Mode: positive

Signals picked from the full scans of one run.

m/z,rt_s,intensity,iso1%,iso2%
423.362,860,5.2e1,-,-
509.396,860,4.3e1,-,-
517.454,860,4.3e1,-,-
537.519,861,4.6e1,-,-
426.413,862,1.0e2,-,-
483.430,862,7.1e1,-,-
571.471,862,6.8e1,-,-
493.467,862,5.8e1,-,-
558.507,862,5.1e1,-,-
552.549,862,8.0e1,-,-
460.392,862,5.5e1,-,-
481.455,862,5.2e1,-,-
540.553,862,5.0e1,-,-
604.575,862,4.9e1,-,-
563.534,862,4.5e1,-,-
614.502,863,1.3e2,-,-
584.504,863,5.5e1,-,-
141.962,863,5.2e1,-,-
514.451,863,5.0e1,-,-
579.568,863,4.2e1,-,-
451.416,864,6.6e1,-,-
746.573,864,5.8e1,-,-
487.388,864,5.6e1,-,-
435.377,864,4.5e1,-,-
408.367,864,9.8e1,-,-
412.397,864,7.7e1,-,-
141.965,864,6.4e1,-,-
606.604,864,5.6e1,-,-
544.485,864,5.5e1,-,-
598.522,864,5.4e1,-,-
521.482,864,4.8e1,-,-
492.455,865,1.2e2,39,-
498.409,865,8.3e1,-,-
577.545,865,4.6e1,-,-
484.396,865,9.3e1,-,-
186.985,865,9.0e1,-,-
489.418,865,5.8e1,-,-
530.475,865,5.6e1,-,-
602.566,865,5.3e1,-,-
396.348,866,6.7e1,-,-
